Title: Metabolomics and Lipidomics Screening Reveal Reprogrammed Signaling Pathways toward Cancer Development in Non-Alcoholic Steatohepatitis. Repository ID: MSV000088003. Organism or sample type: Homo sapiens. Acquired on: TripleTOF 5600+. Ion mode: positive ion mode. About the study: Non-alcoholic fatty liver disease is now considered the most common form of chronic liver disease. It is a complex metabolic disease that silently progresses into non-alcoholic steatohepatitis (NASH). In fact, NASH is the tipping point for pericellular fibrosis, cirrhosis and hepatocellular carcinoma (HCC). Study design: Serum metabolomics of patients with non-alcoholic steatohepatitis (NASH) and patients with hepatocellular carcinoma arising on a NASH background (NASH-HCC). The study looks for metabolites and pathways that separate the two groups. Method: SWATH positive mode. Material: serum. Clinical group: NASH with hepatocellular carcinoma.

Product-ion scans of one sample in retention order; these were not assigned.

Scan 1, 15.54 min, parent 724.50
[722.414, 100%]
[721.410, 46%]
[720.409, 37%]
[719.401, 44%]
[719.344, 70%]
[718.367, 34%]
[717.356, 54%]
[717.296, 40%]
[716.357, 41%]
[715.413, 38%]
[715.241, 39%]
[714.994, 40%]
[714.432, 54%]
[713.352, 83%]
[713.299, 34%]
[711.396, 44%]
[711.284, 40%]
[709.277, 40%]
[708.429, 48%]
[707.402, 68%]
[706.383, 31%]
[704.401, 34%]
[703.490, 38%]
[703.405, 62%]
[695.280, 31%]
[595.376, 58%]
[513.370, 32%]
[425.137, 33%]
[398.246, 36%]
[337.241, 53%]

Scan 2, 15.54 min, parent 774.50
[774.499, 14%]
[772.499, 17%]
[772.312, 14%]
[771.519, 11%]
[771.309, 12%]
[770.308, 41%]
[769.302, 92%]
[768.972, 10%]
[767.373, 10%]
[766.349, 16%]
[765.355, 37%]
[764.356, 85%]
[763.401, 57%]
[763.237, 9%]
[760.188, 13%]
[759.359, 18%]
[759.224, 20%]
[758.228, 21%]
[757.370, 9%]
[757.324, 11%]
[755.381, 17%]
[754.446, 13%]
[753.421, 11%]
[751.402, 23%]
[751.317, 9%]
[730.308, 16%]
[729.311, 33%]
[416.217, 17%]
[415.217, 24%]
[414.215, 100%]
[409.172, 10%]
[399.253, 12%]
[398.244, 30%]
[393.291, 13%]
[376.265, 15%]

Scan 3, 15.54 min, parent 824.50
[821.389, 40%]
[821.257, 38%]
[820.517, 30%]
[820.431, 30%]
[819.519, 39%]
[819.416, 42%]
[818.438, 48%]
[818.014, 25%]
[817.405, 47%]
[817.180, 25%]
[816.389, 35%]
[815.432, 27%]
[814.305, 25%]
[813.359, 22%]
[812.468, 22%]
[811.627, 24%]
[808.442, 50%]
[807.394, 43%]
[806.444, 29%]
[806.368, 26%]
[804.448, 35%]
[803.543, 36%]
[803.450, 53%]
[803.298, 27%]
[802.449, 37%]
[553.248, 33%]
[429.239, 100%]
[425.137, 29%]
[414.213, 32%]
[413.261, 33%]
[399.220, 22%]
[120.078, 28%]

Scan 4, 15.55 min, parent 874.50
[871.430, 45%]
[869.447, 47%]
[867.429, 56%]
[866.894, 49%]
[866.420, 51%]
[864.329, 51%]
[862.715, 46%]
[862.461, 67%]
[862.379, 42%]
[861.585, 65%]
[861.400, 93%]
[859.453, 58%]
[858.357, 49%]
[857.562, 56%]
[857.473, 100%]
[856.568, 42%]
[855.434, 42%]
[854.472, 68%]
[853.453, 81%]
[852.993, 55%]
[851.515, 65%]
[416.212, 94%]
[120.081, 45%]

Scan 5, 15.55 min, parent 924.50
[922.886, 41%]
[922.031, 100%]
[921.471, 65%]
[919.960, 44%]
[919.516, 65%]
[917.470, 77%]
[916.198, 39%]
[916.013, 48%]
[915.387, 40%]
[913.347, 56%]
[912.473, 40%]
[910.503, 59%]
[909.223, 40%]
[908.498, 39%]
[907.425, 42%]
[905.490, 60%]
[902.427, 40%]
[901.579, 42%]
[816.406, 39%]
[763.374, 46%]
[702.371, 60%]
[684.346, 63%]
[416.217, 90%]
[120.081, 40%]

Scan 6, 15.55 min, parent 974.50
[971.496, 71%]
[970.928, 62%]
[968.957, 71%]
[968.676, 47%]
[968.167, 60%]
[967.587, 49%]
[966.183, 55%]
[965.504, 68%]
[964.557, 51%]
[963.472, 62%]
[961.543, 60%]
[958.535, 96%]
[957.526, 68%]
[954.782, 85%]
[954.401, 55%]
[954.282, 51%]
[953.544, 47%]
[951.480, 74%]
[902.206, 43%]
[515.300, 45%]
[416.214, 100%]
[398.201, 50%]

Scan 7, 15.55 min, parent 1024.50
[1022.038, 63%]
[1019.493, 33%]
[1019.438, 35%]
[1017.494, 55%]
[1016.822, 47%]
[1013.747, 35%]
[1013.611, 35%]
[1011.895, 43%]
[1011.529, 41%]
[1010.560, 59%]
[1010.391, 61%]
[1009.450, 39%]
[1006.023, 47%]
[1005.353, 55%]
[1003.593, 51%]
[1003.463, 46%]
[1002.611, 35%]
[1001.568, 39%]
[989.060, 35%]
[944.492, 61%]
[702.345, 47%]
[416.209, 100%]

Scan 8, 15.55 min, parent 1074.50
[1071.646, 62%]
[1070.432, 64%]
[1070.164, 53%]
[1068.548, 58%]
[1068.095, 53%]
[1067.292, 53%]
[1067.038, 53%]
[1065.589, 56%]
[1065.393, 85%]
[1063.125, 64%]
[1062.891, 79%]
[1062.081, 64%]
[1061.587, 88%]
[1060.573, 61%]
[1059.970, 64%]
[1059.387, 75%]
[1059.330, 58%]
[1058.811, 58%]
[1057.468, 67%]
[1057.224, 79%]
[1056.950, 66%]
[1055.959, 90%]
[1055.469, 75%]
[1054.602, 93%]
[1054.489, 80%]
[1054.328, 69%]
[1053.989, 74%]
[1053.710, 58%]
[1053.457, 95%]
[1052.673, 56%]
[1052.283, 53%]
[1049.571, 100%]
[724.348, 57%]
[702.334, 80%]
[416.218, 70%]
[398.197, 59%]

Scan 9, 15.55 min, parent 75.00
[70.065, 7%]
[69.045, 16%]
[67.055, 3%]
[65.040, 3%]
[61.030, 12%]
[60.077, 7%]
[60.049, 9%]
[60.019, 3%]
[59.050, 100%]
[58.064, 5%]
[58.029, 6%]
[56.050, 3%]
[55.052, 2%]
[53.037, 4%]
[53.001, 9%]

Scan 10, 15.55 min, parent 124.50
[122.094, 20%]
[121.027, 20%]
[120.080, 8%]
[120.040, 9%]
[119.088, 9%]
[118.085, 100%]
[116.073, 7%]
[114.094, 12%]
[110.095, 5%]
[109.012, 8%]
[108.081, 14%]
[107.080, 5%]
[100.078, 7%]
[93.058, 12%]
[92.052, 9%]
[91.055, 14%]
[89.059, 6%]
[83.049, 6%]
[81.068, 8%]
[79.055, 7%]
[77.038, 12%]
[73.064, 21%]
[72.080, 16%]
[71.050, 5%]
[70.065, 5%]
[69.069, 8%]
[67.053, 13%]
[65.039, 20%]
[59.071, 21%]
[59.050, 30%]
[58.065, 66%]
[58.031, 6%]
[57.070, 5%]
[56.050, 7%]
[55.053, 10%]
[55.019, 6%]

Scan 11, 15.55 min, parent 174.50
[170.094, 22%]
[169.091, 21%]
[163.125, 20%]
[163.040, 16%]
[162.113, 21%]
[161.094, 15%]
[160.099, 16%]
[160.076, 15%]
[158.154, 100%]
[158.098, 32%]
[150.095, 15%]
[150.026, 19%]
[149.025, 62%]
[143.087, 18%]
[142.997, 15%]
[141.076, 16%]
[135.105, 21%]
[135.044, 39%]
[133.104, 18%]
[133.065, 29%]
[129.064, 18%]
[117.067, 20%]
[115.057, 19%]
[107.050, 26%]
[105.070, 24%]
[95.082, 15%]
[93.065, 21%]
[91.055, 22%]
[89.058, 21%]
[84.960, 15%]
[79.055, 16%]
[77.039, 18%]
[73.064, 22%]
[65.039, 16%]
[59.050, 19%]
[55.053, 15%]

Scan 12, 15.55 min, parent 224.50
[222.115, 14%]
[221.191, 13%]
[220.184, 39%]
[219.177, 23%]
[217.110, 20%]
[214.254, 100%]
[214.094, 19%]
[208.174, 19%]
[207.169, 29%]
[206.162, 20%]
[205.159, 71%]
[193.157, 14%]
[177.058, 25%]
[175.149, 13%]
[173.083, 26%]
[165.055, 36%]
[159.065, 45%]
[158.031, 14%]
[157.095, 14%]
[150.029, 15%]
[149.131, 14%]
[149.025, 99%]
[145.102, 16%]
[143.090, 11%]
[141.003, 13%]
[133.104, 15%]
[129.069, 12%]
[121.027, 16%]
[119.087, 13%]
[95.085, 11%]
[93.071, 22%]
[91.054, 24%]
[79.054, 15%]
[77.038, 16%]
[73.064, 12%]
[57.070, 14%]

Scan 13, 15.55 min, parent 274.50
[270.281, 3%]
[266.153, 2%]
[257.304, 9%]
[256.302, 50%]
[251.204, 2%]
[205.087, 6%]
[201.045, 3%]
[150.026, 12%]
[149.024, 100%]
[144.176, 3%]
[121.099, 2%]
[121.027, 4%]
[109.101, 2%]
[95.084, 3%]
[81.068, 2%]
[71.085, 3%]
[57.069, 4%]

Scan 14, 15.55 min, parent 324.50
[319.200, 7%]
[317.120, 8%]
[315.346, 6%]
[314.338, 17%]
[313.331, 7%]
[312.323, 32%]
[308.251, 12%]
[307.249, 51%]
[307.186, 9%]
[299.208, 8%]
[298.249, 9%]
[297.239, 28%]
[296.232, 10%]
[295.226, 37%]
[287.204, 9%]
[280.234, 24%]
[279.233, 100%]
[278.225, 7%]
[277.217, 16%]
[261.217, 7%]
[240.229, 7%]
[209.182, 8%]
[175.141, 8%]
[173.154, 25%]
[135.116, 10%]
[133.100, 9%]
[131.080, 9%]
[123.118, 9%]
[121.098, 9%]
[115.113, 11%]
[112.896, 9%]
[98.985, 8%]
[95.085, 6%]
[81.069, 12%]
[69.069, 8%]
[59.049, 29%]

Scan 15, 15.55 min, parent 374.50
[371.313, 3%]
[370.291, 5%]
[369.255, 4%]
[367.234, 3%]
[365.169, 4%]
[360.303, 7%]
[359.300, 26%]
[358.297, 100%]
[356.265, 3%]
[355.265, 9%]
[355.216, 4%]
[355.073, 7%]
[354.215, 8%]
[353.211, 35%]
[352.198, 3%]
[351.193, 18%]
[341.098, 4%]
[310.254, 3%]
[309.259, 8%]
[303.191, 5%]
[302.187, 22%]
[299.225, 11%]
[294.192, 3%]
[293.187, 17%]
[292.205, 8%]
[275.179, 5%]
[268.265, 10%]
[267.003, 3%]
[210.132, 3%]
[209.130, 9%]
[167.034, 3%]
[149.025, 10%]
[145.101, 3%]
[105.070, 4%]
[85.029, 16%]
[57.070, 4%]

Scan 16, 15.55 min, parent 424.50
[422.312, 3%]
[421.317, 11%]
[421.226, 5%]
[420.241, 4%]
[419.288, 3%]
[419.225, 3%]
[418.270, 11%]
[417.264, 40%]
[416.217, 15%]
[415.221, 38%]
[414.216, 100%]
[413.267, 17%]
[413.188, 4%]
[411.237, 4%]
[410.161, 3%]
[409.284, 7%]
[409.159, 9%]
[403.240, 3%]
[395.281, 3%]
[392.286, 4%]
[391.286, 16%]
[377.261, 8%]
[376.261, 26%]
[374.281, 4%]
[373.274, 16%]
[356.266, 5%]
[355.263, 15%]
[337.251, 5%]
[309.260, 9%]
[258.079, 5%]
[257.075, 21%]
[185.117, 5%]

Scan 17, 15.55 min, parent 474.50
[469.314, 7%]
[469.160, 6%]
[468.313, 16%]
[468.145, 12%]
[467.142, 36%]
[465.323, 17%]
[464.288, 6%]
[462.147, 6%]
[461.266, 9%]
[459.197, 8%]
[454.319, 7%]
[453.251, 12%]
[451.298, 7%]
[451.171, 13%]
[448.315, 8%]
[447.315, 12%]
[447.122, 8%]
[446.119, 9%]
[445.124, 27%]
[431.084, 7%]
[430.304, 34%]
[430.088, 9%]
[429.302, 100%]
[429.088, 14%]
[423.309, 6%]
[413.265, 6%]
[369.124, 7%]
[343.016, 6%]
[342.025, 8%]
[341.021, 23%]
[323.287, 6%]
[281.053, 6%]
[221.085, 7%]
[177.041, 9%]
[147.066, 7%]
[141.019, 7%]

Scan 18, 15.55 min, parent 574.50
[572.332, 15%]
[571.280, 21%]
[570.362, 16%]
[570.190, 14%]
[569.316, 21%]
[568.187, 15%]
[567.291, 26%]
[567.170, 38%]
[566.365, 20%]
[565.375, 16%]
[565.272, 22%]
[564.361, 37%]
[563.337, 32%]
[562.309, 33%]
[561.291, 24%]
[559.296, 38%]
[558.304, 30%]
[557.289, 27%]
[556.424, 33%]
[556.278, 15%]
[555.276, 30%]
[555.148, 13%]
[554.276, 39%]
[553.336, 18%]
[553.259, 100%]
[551.297, 20%]
[539.365, 13%]
[533.130, 14%]
[367.334, 30%]
[365.320, 17%]

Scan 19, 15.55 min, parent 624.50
[622.351, 12%]
[621.412, 11%]
[617.469, 23%]
[617.302, 13%]
[616.459, 33%]
[615.361, 15%]
[615.310, 15%]
[615.157, 11%]
[614.182, 9%]
[613.324, 24%]
[613.179, 15%]
[612.175, 46%]
[611.184, 82%]
[610.183, 100%]
[609.397, 9%]
[609.063, 13%]
[607.356, 16%]
[606.379, 10%]
[605.332, 14%]
[604.339, 11%]
[603.313, 17%]
[602.322, 12%]
[601.391, 12%]
[601.334, 10%]
[601.231, 11%]
[586.339, 9%]
[413.324, 10%]
[391.317, 13%]
[357.061, 13%]
[356.071, 21%]
[355.067, 68%]
[337.233, 10%]
[335.213, 10%]
[281.045, 14%]
[267.000, 12%]
[221.083, 10%]

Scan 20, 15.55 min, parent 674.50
[672.401, 29%]
[671.344, 55%]
[669.302, 28%]
[668.364, 43%]
[665.349, 65%]
[664.162, 27%]
[662.372, 24%]
[661.387, 23%]
[661.327, 48%]
[660.334, 26%]
[659.342, 68%]
[658.390, 25%]
[657.332, 42%]
[657.251, 25%]
[655.355, 34%]
[655.265, 29%]
[654.320, 31%]
[653.328, 76%]
[652.334, 58%]
[651.373, 100%]
[649.404, 25%]
[637.136, 30%]
[621.183, 36%]
[615.254, 23%]
[553.245, 23%]
[430.085, 24%]
[429.086, 53%]
[355.061, 28%]
[353.212, 30%]
[343.024, 25%]
[341.019, 25%]
[337.234, 57%]
[298.277, 44%]
[280.268, 51%]

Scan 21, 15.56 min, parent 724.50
[722.428, 44%]
[722.348, 42%]
[721.425, 65%]
[721.356, 49%]
[720.393, 55%]
[719.199, 39%]
[717.375, 72%]
[715.408, 39%]
[715.354, 39%]
[715.252, 36%]
[713.362, 40%]
[711.422, 77%]
[710.443, 44%]
[709.360, 100%]
[708.406, 73%]
[707.439, 63%]
[707.331, 34%]
[706.331, 44%]
[705.430, 40%]
[705.126, 38%]
[702.431, 37%]
[701.360, 62%]
[595.372, 66%]
[398.242, 61%]
[353.213, 68%]
[337.234, 50%]

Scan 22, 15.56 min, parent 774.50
[774.507, 12%]
[771.364, 8%]
[771.288, 10%]
[770.503, 9%]
[770.302, 38%]
[769.296, 91%]
[768.456, 9%]
[767.338, 10%]
[767.253, 12%]
[766.370, 29%]
[765.375, 36%]
[764.352, 75%]
[763.394, 64%]
[762.473, 8%]
[762.364, 9%]
[761.416, 22%]
[761.217, 9%]
[760.411, 16%]
[760.229, 14%]
[759.383, 11%]
[759.219, 14%]
[758.214, 16%]
[757.401, 13%]
[756.444, 10%]
[755.357, 9%]
[754.465, 11%]
[753.426, 11%]
[730.319, 13%]
[729.315, 22%]
[416.220, 12%]
[415.217, 34%]
[414.216, 100%]
[398.241, 26%]
[393.286, 8%]
[376.259, 19%]

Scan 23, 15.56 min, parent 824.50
[822.508, 23%]
[821.505, 24%]
[821.419, 22%]
[820.426, 24%]
[820.284, 24%]
[819.525, 53%]
[819.423, 30%]
[819.373, 24%]
[818.430, 66%]
[817.100, 32%]
[816.333, 22%]
[815.325, 29%]
[814.406, 31%]
[813.379, 32%]
[812.202, 42%]
[811.390, 22%]
[811.311, 23%]
[810.399, 47%]
[809.352, 24%]
[809.028, 26%]
[808.460, 32%]
[806.487, 29%]
[805.384, 44%]
[804.440, 25%]
[804.378, 21%]
[802.539, 21%]
[801.330, 21%]
[463.247, 24%]
[430.246, 28%]
[429.238, 100%]
[425.142, 23%]
[414.213, 66%]
[413.262, 27%]

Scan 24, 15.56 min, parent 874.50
[872.296, 74%]
[871.548, 43%]
[871.401, 48%]
[870.232, 48%]
[867.465, 40%]
[866.494, 69%]
[865.442, 61%]
[864.463, 40%]
[863.642, 47%]
[862.441, 47%]
[861.633, 48%]
[861.415, 47%]
[860.495, 74%]
[859.527, 58%]
[859.399, 85%]
[859.282, 53%]
[857.431, 66%]
[857.325, 50%]
[856.546, 68%]
[855.581, 100%]
[853.552, 42%]
[853.420, 53%]
[849.533, 42%]
[839.973, 47%]
[801.417, 48%]
[741.422, 39%]
[692.509, 71%]
[669.483, 42%]
[644.446, 39%]
[555.271, 42%]
[526.542, 44%]
[416.211, 46%]
[398.219, 45%]

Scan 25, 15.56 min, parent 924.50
[924.499, 41%]
[921.503, 100%]
[920.586, 48%]
[919.575, 37%]
[918.516, 40%]
[917.982, 33%]
[917.457, 59%]
[916.444, 37%]
[915.464, 33%]
[915.352, 44%]
[915.113, 33%]
[912.871, 37%]
[912.280, 40%]
[910.475, 37%]
[909.253, 38%]
[907.577, 48%]
[907.279, 33%]
[906.496, 38%]
[906.288, 35%]
[905.917, 47%]
[905.445, 40%]
[904.372, 58%]
[902.474, 44%]
[901.329, 57%]
[900.570, 51%]
[866.456, 50%]
[694.386, 51%]
[574.282, 39%]
[515.295, 36%]
[416.219, 40%]
[248.124, 39%]

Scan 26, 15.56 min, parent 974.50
[972.125, 46%]
[971.530, 54%]
[970.566, 40%]
[969.058, 56%]
[964.455, 66%]
[963.582, 42%]
[960.437, 52%]
[957.452, 58%]
[955.418, 64%]
[953.459, 60%]
[949.753, 43%]
[416.217, 100%]
[136.076, 41%]
[120.080, 47%]

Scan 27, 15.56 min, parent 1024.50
[1022.697, 39%]
[1020.767, 49%]
[1020.583, 34%]
[1019.631, 40%]
[1017.587, 56%]
[1015.949, 32%]
[1015.574, 31%]
[1015.119, 31%]
[1014.862, 35%]
[1013.506, 35%]
[1011.930, 36%]
[1011.721, 36%]
[1010.494, 33%]
[1009.580, 68%]
[1008.257, 38%]
[1007.296, 35%]
[1006.491, 31%]
[1002.574, 32%]
[702.347, 51%]
[553.267, 32%]
[416.210, 100%]

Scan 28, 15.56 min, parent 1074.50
[1071.804, 50%]
[1070.457, 41%]
[1068.418, 36%]
[1066.739, 36%]
[1065.593, 52%]
[1065.399, 39%]
[1065.042, 36%]
[1062.839, 34%]
[1062.251, 34%]
[1060.792, 36%]
[1060.568, 63%]
[1060.384, 36%]
[1059.067, 38%]
[1058.788, 36%]
[1058.597, 43%]
[1057.634, 48%]
[1056.769, 46%]
[1055.880, 57%]
[1055.566, 86%]
[1055.096, 45%]
[1054.555, 39%]
[1053.574, 93%]
[1052.248, 43%]
[1051.572, 100%]
[1050.820, 37%]
[1050.681, 48%]
[922.170, 35%]
[702.342, 39%]
[416.207, 73%]

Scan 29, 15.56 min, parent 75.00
[72.080, 14%]
[72.042, 7%]
[70.065, 6%]
[69.043, 27%]
[61.032, 18%]
[60.079, 9%]
[60.053, 10%]
[59.049, 100%]
[58.063, 4%]
[58.042, 3%]
[58.026, 5%]
[57.055, 4%]
[56.047, 6%]
[55.052, 6%]
[53.039, 11%]
[53.002, 7%]
[51.022, 9%]

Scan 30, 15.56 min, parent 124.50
[122.094, 17%]
[121.028, 15%]
[119.092, 10%]
[118.086, 100%]
[115.059, 9%]
[114.092, 13%]
[111.087, 6%]
[110.072, 11%]
[109.087, 9%]
[108.079, 13%]
[107.072, 9%]
[106.068, 7%]
[100.077, 10%]
[93.058, 10%]
[93.037, 9%]
[92.055, 8%]
[91.056, 17%]
[89.059, 6%]
[81.068, 12%]
[79.055, 10%]
[78.033, 6%]
[77.039, 14%]
[73.064, 38%]
[72.080, 25%]
[69.067, 13%]
[67.055, 7%]
[65.040, 37%]
[63.034, 7%]
[62.932, 7%]
[59.072, 31%]
[59.049, 39%]
[58.066, 91%]
[57.071, 8%]
[56.051, 8%]
[55.055, 9%]
[53.039, 6%]

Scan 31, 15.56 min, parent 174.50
[172.106, 16%]
[170.096, 21%]
[164.143, 23%]
[163.129, 20%]
[163.040, 40%]
[162.117, 46%]
[160.093, 26%]
[159.159, 23%]
[159.080, 24%]
[158.154, 100%]
[158.097, 42%]
[157.096, 16%]
[151.109, 16%]
[150.028, 18%]
[149.024, 67%]
[143.075, 17%]
[135.104, 32%]
[135.045, 59%]
[133.103, 19%]
[133.065, 34%]
[129.071, 18%]
[128.066, 18%]
[123.118, 21%]
[121.097, 20%]
[121.027, 25%]
[117.060, 17%]
[107.050, 18%]
[105.070, 18%]
[93.068, 30%]
[91.056, 29%]
[81.068, 29%]
[77.039, 21%]
[73.066, 43%]
[67.055, 17%]
[59.050, 34%]
[57.070, 16%]

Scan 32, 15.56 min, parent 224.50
[222.111, 19%]
[220.178, 21%]
[219.179, 14%]
[217.109, 25%]
[214.253, 70%]
[211.166, 13%]
[209.155, 17%]
[209.102, 14%]
[208.169, 13%]
[207.164, 30%]
[206.159, 11%]
[205.159, 89%]
[205.098, 12%]
[203.051, 13%]
[195.131, 16%]
[189.054, 14%]
[187.104, 11%]
[177.128, 16%]
[177.056, 26%]
[165.057, 34%]
[159.064, 33%]
[150.025, 13%]
[149.024, 100%]
[147.116, 12%]
[145.100, 12%]
[141.002, 13%]
[133.100, 16%]
[129.065, 15%]
[121.065, 15%]
[119.086, 19%]
[119.049, 13%]
[95.084, 15%]
[93.068, 15%]
[91.055, 12%]
[77.038, 17%]
[73.064, 20%]

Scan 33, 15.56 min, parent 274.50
[270.277, 6%]
[266.155, 2%]
[262.258, 2%]
[257.301, 12%]
[256.299, 53%]
[254.246, 2%]
[239.146, 2%]
[235.174, 2%]
[205.084, 5%]
[203.105, 2%]
[201.045, 2%]
[161.096, 2%]
[150.025, 11%]
[149.022, 100%]
[147.115, 3%]
[144.174, 5%]
[135.114, 3%]
[133.097, 3%]
[131.082, 2%]
[121.102, 2%]
[121.026, 4%]
[119.084, 2%]
[95.082, 4%]
[81.068, 2%]
[71.084, 3%]
[57.069, 5%]

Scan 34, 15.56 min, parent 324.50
[322.310, 9%]
[317.117, 5%]
[315.345, 6%]
[314.343, 16%]
[313.329, 7%]
[312.326, 21%]
[308.252, 19%]
[307.248, 66%]
[305.178, 6%]
[301.142, 6%]
[297.240, 19%]
[296.232, 10%]
[295.227, 30%]
[287.210, 7%]
[280.237, 29%]
[279.231, 100%]
[277.217, 16%]
[261.221, 10%]
[251.197, 6%]
[231.189, 6%]
[173.153, 19%]
[169.101, 6%]
[147.116, 5%]
[145.101, 5%]
[135.116, 6%]
[121.102, 7%]
[115.110, 8%]
[112.896, 5%]
[109.101, 6%]
[98.983, 6%]
[95.084, 9%]
[95.048, 6%]
[81.069, 7%]
[69.069, 6%]
[59.048, 20%]
[57.069, 6%]

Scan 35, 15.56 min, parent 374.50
[371.234, 4%]
[370.294, 7%]
[367.200, 6%]
[365.173, 5%]
[360.301, 4%]
[359.300, 29%]
[358.296, 100%]
[356.269, 4%]
[355.262, 8%]
[355.209, 5%]
[355.071, 7%]
[354.213, 14%]
[353.209, 42%]
[352.201, 3%]
[351.194, 15%]
[337.249, 5%]
[310.260, 4%]
[309.256, 12%]
[303.192, 7%]
[302.187, 25%]
[299.222, 16%]
[294.198, 3%]
[293.191, 18%]
[292.203, 15%]
[275.176, 12%]
[268.263, 10%]
[259.172, 3%]
[219.120, 3%]
[218.130, 5%]
[209.128, 12%]
[208.147, 3%]
[149.022, 14%]
[145.099, 3%]
[105.069, 6%]
[85.028, 26%]
[57.070, 6%]

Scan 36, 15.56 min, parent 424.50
[422.327, 4%]
[421.317, 6%]
[421.247, 6%]
[419.265, 5%]
[418.269, 12%]
[417.262, 31%]
[417.212, 4%]
[416.215, 17%]
[415.217, 38%]
[414.216, 100%]
[413.262, 17%]
[411.192, 4%]
[409.281, 9%]
[409.165, 11%]
[407.301, 4%]
[401.268, 4%]
[397.295, 4%]
[392.292, 4%]
[391.278, 12%]
[387.180, 6%]
[377.262, 8%]
[376.258, 26%]
[374.274, 4%]
[373.274, 12%]
[356.277, 4%]
[355.264, 11%]
[337.254, 3%]
[309.261, 8%]
[258.078, 4%]
[257.074, 21%]
[215.180, 5%]
[193.101, 4%]
[185.116, 4%]
[149.024, 4%]

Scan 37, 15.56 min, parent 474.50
[471.273, 7%]
[469.313, 13%]
[469.154, 7%]
[468.308, 40%]
[468.136, 10%]
[467.270, 9%]
[467.138, 42%]
[465.329, 8%]
[463.246, 12%]
[463.140, 6%]
[461.238, 8%]
[460.182, 7%]
[459.291, 9%]
[455.249, 13%]
[453.211, 12%]
[451.166, 17%]
[447.317, 12%]
[446.121, 11%]
[445.122, 29%]
[431.307, 7%]
[431.085, 8%]
[430.303, 31%]
[430.093, 8%]
[429.301, 100%]
[429.092, 18%]
[413.268, 7%]
[385.307, 7%]
[369.120, 7%]
[343.013, 7%]
[342.015, 10%]
[341.017, 27%]
[323.292, 7%]
[221.085, 8%]
[184.071, 16%]
[147.067, 8%]
[141.018, 7%]

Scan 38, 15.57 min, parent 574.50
[572.304, 15%]
[571.299, 19%]
[569.307, 12%]
[569.262, 15%]
[568.326, 21%]
[567.338, 38%]
[567.166, 27%]
[566.320, 16%]
[566.283, 16%]
[565.375, 16%]
[565.271, 14%]
[564.366, 30%]
[563.335, 28%]
[563.232, 16%]
[562.304, 25%]
[561.329, 27%]
[559.310, 26%]
[559.251, 16%]
[558.305, 22%]
[557.440, 13%]
[557.331, 31%]
[555.260, 22%]
[554.259, 19%]
[553.266, 100%]
[552.198, 14%]
[551.304, 33%]
[551.207, 26%]
[533.145, 17%]
[367.340, 17%]
[311.257, 13%]
[133.087, 12%]

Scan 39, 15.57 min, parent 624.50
[621.407, 9%]
[621.297, 9%]
[619.385, 9%]
[617.480, 15%]
[617.320, 12%]
[616.465, 51%]
[616.359, 12%]
[615.344, 28%]
[613.338, 44%]
[613.189, 21%]
[612.383, 9%]
[612.184, 73%]
[611.397, 11%]
[611.340, 17%]
[611.185, 63%]
[610.187, 100%]
[609.381, 15%]
[609.308, 11%]
[607.365, 11%]
[606.363, 21%]
[605.279, 11%]
[604.336, 22%]
[603.323, 13%]
[601.343, 11%]
[601.282, 17%]
[391.325, 11%]
[377.303, 13%]
[357.072, 21%]
[356.072, 29%]
[355.072, 59%]
[337.240, 14%]
[335.227, 9%]
[299.138, 10%]
[281.057, 16%]
[267.001, 10%]
[221.086, 21%]

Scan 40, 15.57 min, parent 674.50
[671.318, 64%]
[669.311, 30%]
[669.255, 45%]
[668.391, 38%]
[667.254, 42%]
[666.406, 34%]
[664.422, 37%]
[663.251, 31%]
[662.424, 30%]
[662.306, 42%]
[660.372, 39%]
[659.379, 83%]
[659.305, 54%]
[658.356, 35%]
[657.337, 100%]
[655.276, 39%]
[654.346, 68%]
[653.347, 47%]
[652.409, 72%]
[652.328, 66%]
[651.364, 65%]
[650.393, 37%]
[633.311, 36%]
[617.381, 30%]
[581.285, 33%]
[459.347, 33%]
[430.097, 34%]
[429.092, 54%]
[355.070, 37%]
[341.019, 49%]
[337.233, 63%]
[298.275, 44%]
[280.265, 61%]
